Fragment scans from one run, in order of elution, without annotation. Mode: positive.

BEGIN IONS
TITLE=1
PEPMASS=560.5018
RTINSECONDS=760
560.5038 999
558.7526 14
558.4416 26
546.6015 14
515.3246 13
494.0051 14
459.3484 16
458.2924 13
458.2621 14
197.0596 14
END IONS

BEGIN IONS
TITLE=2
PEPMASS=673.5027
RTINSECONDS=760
673.5022 999
671.4882 84
671.4395 27
670.4448 54
669.9441 28
629.3724 31
534.3779 20
336.2216 24
335.2234 44
119.0846 26
END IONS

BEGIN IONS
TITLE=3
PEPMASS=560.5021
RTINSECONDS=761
560.5024 999
557.5230 20
540.9876 21
537.3050 16
515.3285 20
458.2902 17
401.3494 22
282.2803 29
281.2986 18
204.0107 16
END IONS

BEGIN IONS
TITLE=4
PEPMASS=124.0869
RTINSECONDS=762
124.0869 999
124.0521 18
123.0926 88
123.0542 240
123.0321 13
END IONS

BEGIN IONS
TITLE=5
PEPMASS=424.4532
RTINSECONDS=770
424.4536 999
422.4476 27
367.1971 19
284.3119 21
278.1545 16
256.2611 30
242.8494 17
200.2032 49
176.9857 16
91.0528 17
END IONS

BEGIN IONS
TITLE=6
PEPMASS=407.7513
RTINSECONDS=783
407.7473 392
339.1649 182
337.1674 999
258.0015 198
198.9997 210
189.0061 355
185.0063 169
184.0761 438
163.0177 462
86.0987 210
END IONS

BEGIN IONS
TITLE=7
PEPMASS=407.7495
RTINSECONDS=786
339.1580 204
337.1655 999
190.9993 227
189.0074 194
184.0740 217
174.9871 250
167.0340 234
163.0174 190
125.0017 274
86.0986 438
END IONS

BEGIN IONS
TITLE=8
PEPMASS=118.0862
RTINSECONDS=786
118.0856 999
76.9310 24
END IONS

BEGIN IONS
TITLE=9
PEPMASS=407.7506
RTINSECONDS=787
339.1712 318
338.1680 285
337.1665 999
190.9978 190
189.0150 219
185.0098 260
184.0719 652
166.9966 202
163.0128 380
125.0051 297
END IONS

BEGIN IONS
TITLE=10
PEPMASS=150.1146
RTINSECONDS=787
150.1137 999
135.1057 105
132.1070 190
91.0552 47
END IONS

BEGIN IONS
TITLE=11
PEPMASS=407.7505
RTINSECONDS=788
407.7530 261
339.1997 227
339.1666 204
337.1682 999
201.0123 155
189.0102 263
185.0094 188
184.0742 250
163.0194 297
86.0968 222
END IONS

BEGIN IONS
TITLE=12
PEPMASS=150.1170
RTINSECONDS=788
150.1142 999
135.1103 36
132.1016 75
114.0946 57
91.0528 80
END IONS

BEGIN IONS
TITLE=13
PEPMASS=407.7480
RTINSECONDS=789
407.7471 562
357.1895 268
339.1689 739
337.1663 838
239.0578 437
184.0740 999
174.9909 393
163.0171 315
124.9979 260
86.0970 484
END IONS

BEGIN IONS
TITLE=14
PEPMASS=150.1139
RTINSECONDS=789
150.1147 999
135.1048 141
135.0850 90
132.1034 194
118.9691 54
114.0925 51
END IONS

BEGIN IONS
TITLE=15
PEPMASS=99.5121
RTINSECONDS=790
99.5114 294
98.0055 598
97.0088 999
END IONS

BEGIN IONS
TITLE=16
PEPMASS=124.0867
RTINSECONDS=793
124.0880 999
115.9656 150
END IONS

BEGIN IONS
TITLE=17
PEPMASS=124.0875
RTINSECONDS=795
124.0858 999
116.9721 100
115.9641 297
101.9482 74
96.0410 77
END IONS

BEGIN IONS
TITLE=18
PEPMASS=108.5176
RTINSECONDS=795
107.0165 285
98.0132 999
96.0134 126
89.0097 143
END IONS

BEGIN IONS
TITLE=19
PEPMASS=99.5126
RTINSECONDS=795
98.0085 290
97.0102 999
89.0011 410
88.9820 200
88.1055 170
88.0025 425
76.9328 110
74.9376 125
END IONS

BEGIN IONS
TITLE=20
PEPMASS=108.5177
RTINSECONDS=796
106.0154 206
98.0139 999
97.0088 259
94.0109 78
93.0101 106
89.0196 56
END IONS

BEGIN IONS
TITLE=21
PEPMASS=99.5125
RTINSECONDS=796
98.0076 122
97.0103 999
88.9920 127
88.0053 781
78.9997 127
74.9404 330
END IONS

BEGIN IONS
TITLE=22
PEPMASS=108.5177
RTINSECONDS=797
106.0130 199
100.0056 91
98.0142 999
97.0092 265
96.0004 119
89.0021 126
88.0052 112
83.9955 112
79.9088 112
END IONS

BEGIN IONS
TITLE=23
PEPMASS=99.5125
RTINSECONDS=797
97.0092 999
89.0013 45
88.0053 509
78.9986 107
END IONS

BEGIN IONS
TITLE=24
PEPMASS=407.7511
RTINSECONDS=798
407.7513 329
352.1786 201
339.1632 225
337.1701 999
334.1718 373
184.0747 454
174.9929 211
163.0161 231
125.0004 196
86.0949 218
END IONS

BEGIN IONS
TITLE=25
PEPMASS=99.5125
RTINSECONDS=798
98.0104 194
97.0910 107
97.0091 999
96.0051 164
92.9503 97
89.0014 90
88.0024 510
87.0059 114
END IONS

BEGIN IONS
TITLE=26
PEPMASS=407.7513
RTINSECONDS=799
407.7472 443
354.1956 332
352.1828 228
339.1703 456
338.1732 315
337.1674 999
334.1710 474
184.0751 505
163.0161 299
86.0966 244
END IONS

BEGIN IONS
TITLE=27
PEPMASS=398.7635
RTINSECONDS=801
398.7645 337
357.2318 155
355.2173 147
339.2221 216
338.2093 178
337.2053 999
331.2178 210
319.1938 152
163.0175 98
86.0959 114
END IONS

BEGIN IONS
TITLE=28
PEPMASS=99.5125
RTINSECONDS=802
98.0082 136
97.0110 999
96.0088 122
92.9430 81
89.0095 60
88.0252 62
88.0049 191
87.0045 139
79.0140 60
77.9978 134
END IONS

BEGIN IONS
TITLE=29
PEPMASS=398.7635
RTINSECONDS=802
398.7646 507
357.2305 156
355.2155 146
339.2214 358
338.2111 251
337.2068 999
331.2191 233
319.1958 153
313.2073 108
163.0161 105
END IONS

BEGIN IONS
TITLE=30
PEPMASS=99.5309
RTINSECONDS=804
98.0081 94
97.0405 120
97.0288 194
97.0088 999
96.0094 494
88.0249 174
88.0043 404
87.0038 632
79.0205 120
76.9337 167
END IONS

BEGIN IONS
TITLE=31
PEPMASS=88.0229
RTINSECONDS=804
86.0073 999
80.0338 529
END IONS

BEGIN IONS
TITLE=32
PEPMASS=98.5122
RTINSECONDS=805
97.0093 731
96.0892 170
96.0094 814
95.0048 82
88.0170 144
87.0025 999
77.9965 355
75.0002 108
END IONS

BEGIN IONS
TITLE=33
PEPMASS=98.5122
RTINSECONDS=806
97.0097 274
96.0091 999
91.9482 72
90.9471 114
87.0033 927
85.9989 90
79.0200 114
END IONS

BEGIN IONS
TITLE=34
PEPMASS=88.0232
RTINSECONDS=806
86.0083 870
85.5137 902
84.5157 999
END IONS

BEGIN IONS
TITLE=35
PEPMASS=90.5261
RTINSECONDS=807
88.0477 60
88.0235 313
88.0055 283
87.0365 71
87.0041 999
86.9585 66
79.0168 161
79.0003 47
END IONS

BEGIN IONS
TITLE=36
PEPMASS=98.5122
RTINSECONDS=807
97.0082 81
96.0306 69
96.0093 999
95.9858 38
90.9474 34
88.0148 32
87.0046 927
86.0046 35
82.9974 47
77.9983 48
END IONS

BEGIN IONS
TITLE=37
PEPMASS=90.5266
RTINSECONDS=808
89.0258 51
88.0232 296
88.0042 136
87.1227 67
87.0044 999
79.0170 184
77.9977 111
END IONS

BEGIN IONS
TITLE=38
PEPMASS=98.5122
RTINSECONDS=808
97.0085 107
96.0089 999
95.0134 48
90.9423 36
88.9515 31
88.0238 61
87.0049 661
77.9983 84
END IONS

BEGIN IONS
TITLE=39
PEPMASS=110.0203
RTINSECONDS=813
110.0188 73
108.0181 41
105.0152 100
99.0132 345
98.0137 139
97.0107 44
96.0095 843
95.0115 85
87.0037 999
77.9994 57
END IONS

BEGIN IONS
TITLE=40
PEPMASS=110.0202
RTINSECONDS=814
110.0198 91
99.9469 38
99.0130 267
98.0145 101
97.0108 49
96.0097 641
95.0107 64
87.0042 999
86.0066 42
77.9996 80
END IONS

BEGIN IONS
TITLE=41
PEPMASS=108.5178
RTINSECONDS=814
105.0160 152
99.9469 43
99.0150 112
98.0154 38
96.0097 999
95.1257 33
95.0128 43
90.9480 79
87.0036 889
77.9982 156
END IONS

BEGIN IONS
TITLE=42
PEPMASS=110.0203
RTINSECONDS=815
110.0218 53
108.0222 34
105.0154 96
99.0132 327
98.0152 151
96.0093 841
95.0118 45
87.0042 999
86.0069 74
77.9987 77
END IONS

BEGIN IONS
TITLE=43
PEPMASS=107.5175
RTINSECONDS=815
105.0303 257
98.0163 162
96.0067 99
95.0103 86
94.9569 99
93.0206 999
88.9527 132
87.0024 214
86.0066 109
84.0134 99
END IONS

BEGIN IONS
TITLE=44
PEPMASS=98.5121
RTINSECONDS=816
97.0085 56
96.0098 625
95.0121 34
90.9484 31
88.0254 49
87.0039 999
77.9976 76
END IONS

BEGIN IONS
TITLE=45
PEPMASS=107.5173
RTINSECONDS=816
105.0294 354
96.0105 346
95.0113 370
93.0210 999
87.0042 692
86.0043 338
84.0159 480
75.0124 236
END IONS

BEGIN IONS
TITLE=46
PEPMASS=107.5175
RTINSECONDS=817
102.0255 227
98.0112 281
97.0008 182
96.0033 291
95.0120 745
93.0194 999
87.0083 736
86.0075 699
84.0177 345
75.0097 318
END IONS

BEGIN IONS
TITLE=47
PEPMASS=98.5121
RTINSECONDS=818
96.0095 861
95.0105 48
90.9495 44
87.0038 999
86.9517 32
86.0063 60
78.0003 52
END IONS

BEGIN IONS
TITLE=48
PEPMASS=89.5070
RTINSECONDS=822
87.0043 999
86.0044 55
78.0008 45
END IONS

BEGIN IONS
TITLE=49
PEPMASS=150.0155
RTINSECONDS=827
150.0131 999
146.9989 569
144.9708 430
141.9596 349
140.9544 453
134.0470 349
132.1004 767
128.9508 325
126.9714 813
106.9812 325
END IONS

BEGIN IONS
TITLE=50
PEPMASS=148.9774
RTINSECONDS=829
138.9568 812
134.0479 905
132.0958 843
130.9697 843
127.0460 874
125.9557 812
114.0942 874
113.9670 749
104.9599 999
87.0447 874
END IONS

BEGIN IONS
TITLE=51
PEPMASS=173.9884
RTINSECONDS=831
150.9693 336
150.0143 999
149.9449 493
148.9775 140
133.9279 161
132.0045 161
131.9296 846
122.0203 161
113.9595 249
112.9755 131
END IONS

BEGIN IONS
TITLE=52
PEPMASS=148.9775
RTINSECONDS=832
148.9758 999
141.9574 475
132.0933 353
131.9326 524
131.0017 402
130.0063 378
122.0170 341
115.0172 317
114.0901 329
104.0051 317
END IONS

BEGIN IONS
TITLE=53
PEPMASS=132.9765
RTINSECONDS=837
122.0207 157
121.9633 102
115.0440 150
113.9632 999
112.0321 114
108.9876 94
97.0116 138
90.9412 114
90.8991 224
86.0964 256
END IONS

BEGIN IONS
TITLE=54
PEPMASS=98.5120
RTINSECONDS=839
97.0111 66
96.0096 996
90.9448 30
87.0043 999
78.0008 47
END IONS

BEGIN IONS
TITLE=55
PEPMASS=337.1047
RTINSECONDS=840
337.1024 999
295.0316 130
289.0329 122
280.9219 149
263.9816 114
257.9867 118
246.9723 156
154.0075 130
138.1250 118
121.8403 137
END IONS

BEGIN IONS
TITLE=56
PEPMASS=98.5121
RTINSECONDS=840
97.0097 109
96.0093 880
95.0118 96
90.9480 116
87.1207 49
87.0045 999
86.8998 41
86.0065 37
78.9995 51
77.9963 124
END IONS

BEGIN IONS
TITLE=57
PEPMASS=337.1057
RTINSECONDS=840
337.1054 999
315.8780 88
303.9219 97
284.8917 94
262.9571 88
234.9474 79
216.1407 88
177.9819 85
151.1316 109
150.9953 85
END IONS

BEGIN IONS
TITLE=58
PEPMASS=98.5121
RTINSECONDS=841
97.0115 41
96.0087 760
95.0116 66
92.0569 52
90.9479 62
88.0068 44
87.1050 54
87.0037 999
86.0060 114
77.9993 76
END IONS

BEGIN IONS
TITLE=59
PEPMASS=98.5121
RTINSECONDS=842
97.0060 52
96.0099 999
95.9847 52
95.0097 198
90.9483 167
88.0043 44
87.0042 779
END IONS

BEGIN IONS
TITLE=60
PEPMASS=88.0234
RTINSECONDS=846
81.1326 999
END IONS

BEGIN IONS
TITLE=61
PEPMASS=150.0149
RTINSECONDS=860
150.0125 999
142.0339 261
137.0538 268
133.9681 201
133.0809 254
132.0999 470
132.0039 395
129.0139 201
128.9909 239
114.9450 194
END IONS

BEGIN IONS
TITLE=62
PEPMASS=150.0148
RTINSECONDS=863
150.0169 999
145.0138 144
144.9624 124
132.1016 189
132.0765 307
128.0203 222
122.0156 294
119.0138 183
97.0085 170
96.9948 287
END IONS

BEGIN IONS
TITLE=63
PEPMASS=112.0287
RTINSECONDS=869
112.0289 999
109.0201 215
106.0163 108
103.0226 108
100.0184 155
97.0056 241
91.0165 129
88.0229 121
END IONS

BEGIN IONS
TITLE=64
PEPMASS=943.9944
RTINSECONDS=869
943.9969 999
815.1326 121
800.8492 89
791.2823 93
747.2583 111
641.2270 100
628.2609 75
450.9558 103
140.0804 103
115.0405 103
END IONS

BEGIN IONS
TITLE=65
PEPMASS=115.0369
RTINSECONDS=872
115.0374 999
108.9662 142
105.0313 86
100.9885 108
97.9681 60
97.0283 121
93.0178 129
END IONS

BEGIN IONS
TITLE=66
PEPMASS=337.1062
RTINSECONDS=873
337.1059 999
319.2795 90
274.2609 78
263.0127 84
257.0078 101
256.9332 81
251.7957 90
239.0258 104
235.9031 78
221.9796 87
END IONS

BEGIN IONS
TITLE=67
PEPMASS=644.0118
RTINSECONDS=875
644.0104 999
556.9272 152
539.4226 138
523.1364 195
518.8594 157
455.3680 143
391.8063 143
326.9207 128
277.2607 176
115.0403 147
END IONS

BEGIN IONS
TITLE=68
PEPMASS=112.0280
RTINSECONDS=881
112.0290 999
105.0240 91
99.0128 88
97.0277 110
93.0190 441
89.0343 120
84.0129 97
END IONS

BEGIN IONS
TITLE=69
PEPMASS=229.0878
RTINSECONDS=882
229.0853 217
209.0616 315
206.9746 90
205.9761 101
204.9675 999
201.0858 90
186.9560 410
181.9491 222
163.9404 384
124.9539 95
END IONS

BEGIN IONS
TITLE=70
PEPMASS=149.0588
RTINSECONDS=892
149.0623 999
132.0035 376
89.0609 317
84.9583 270
END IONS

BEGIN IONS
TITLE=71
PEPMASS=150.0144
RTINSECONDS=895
150.0150 999
133.0865 172
133.0269 190
132.1016 224
132.0031 284
130.9666 233
128.0188 319
122.0185 121
END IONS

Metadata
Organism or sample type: Mus musculus
Acquired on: Bruker impact HD (Q-TOF)
Preparation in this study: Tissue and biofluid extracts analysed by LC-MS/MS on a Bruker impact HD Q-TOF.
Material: fetal liver
Time: embryonic day 17.5
Treatment: poly(I:C) (maternal immune stimulation)
Data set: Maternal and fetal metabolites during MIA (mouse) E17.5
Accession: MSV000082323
